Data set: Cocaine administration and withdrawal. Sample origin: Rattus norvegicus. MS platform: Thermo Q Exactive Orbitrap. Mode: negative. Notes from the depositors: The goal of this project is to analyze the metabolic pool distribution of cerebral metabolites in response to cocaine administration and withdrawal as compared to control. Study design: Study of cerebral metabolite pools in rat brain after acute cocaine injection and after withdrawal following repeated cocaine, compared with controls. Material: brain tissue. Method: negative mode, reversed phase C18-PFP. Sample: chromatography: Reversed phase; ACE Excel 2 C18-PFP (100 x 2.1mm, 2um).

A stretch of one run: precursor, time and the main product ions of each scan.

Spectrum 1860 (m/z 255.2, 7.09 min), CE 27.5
strong (>30%): 233.9 237.2 255.1 233.0 245.6 246.8 236.1
medium (5-30%): 210.3 211.0 242.0 211.7 242.9 250.3 193.2 212.4 230.4 223.9 231.9
weak (<5%): 219.2 209.2 194.2 112.0

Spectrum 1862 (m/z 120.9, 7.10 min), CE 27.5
strong (>30%): 121.0
weak (<5%): 77.0

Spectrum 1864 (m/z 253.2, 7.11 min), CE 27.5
strong (>30%): 235.0 231.1 253.0
medium (5-30%): 209.1 243.4 230.1 234.0 244.3 225.0 240.0 236.1
weak (<5%): 100.9 140.9 226.9 207.8 127.3 177.0 167.1 99.0 250.0

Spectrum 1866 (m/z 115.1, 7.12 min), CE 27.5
strong (>30%): 115.0
weak (<5%): 97.1 71.0

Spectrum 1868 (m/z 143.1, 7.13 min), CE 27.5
strong (>30%): 143.0
medium (5-30%): 125.0
weak (<5%): 99.0 96.9 113.0 98.0 114.9 81.0 85.1

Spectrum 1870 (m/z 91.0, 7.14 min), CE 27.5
strong (>30%): 91.0
medium (5-30%): 70.9 59.1
weak (<5%): 89.0 75.0

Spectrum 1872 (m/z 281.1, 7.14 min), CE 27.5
strong (>30%): 271.7 263.3 272.6 281.0 267.9 262.1
medium (5-30%): 232.8 239.3 269.1 237.0 265.2 259.2 258.0 236.1 254.6 270.9 222.3 260.1
weak (<5%): 219.1 189.2 240.1

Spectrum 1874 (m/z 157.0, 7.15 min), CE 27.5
strong (>30%): 157.1
medium (5-30%): 139.1 113.1
weak (<5%): 138.0 129.1 112.2 100.9 128.0 127.0 97.1 136.0 111.0 59.0

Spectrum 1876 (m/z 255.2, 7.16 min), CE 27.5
strong (>30%): 255.2 237.0 238.0 236.1
medium (5-30%): 241.2 246.8 233.1 234.0 232.1 245.9 186.8 211.0 214.1 156.9 197.3 99.1
weak (<5%): 163.2 113.2

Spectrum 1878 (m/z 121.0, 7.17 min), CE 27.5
strong (>30%): 121.0
weak (<5%): 76.9

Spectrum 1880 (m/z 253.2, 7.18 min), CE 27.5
strong (>30%): 235.0 253.2 243.9
medium (5-30%): 243.3 230.5 234.0 236.1 209.2 208.5 179.1 212.3 231.6 240.6 239.0 244.8 249.1 97.1 195.2 109.1
weak (<5%): 197.0 192.0 207.3

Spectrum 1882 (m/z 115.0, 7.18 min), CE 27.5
strong (>30%): 115.0
weak (<5%): 71.0 97.0
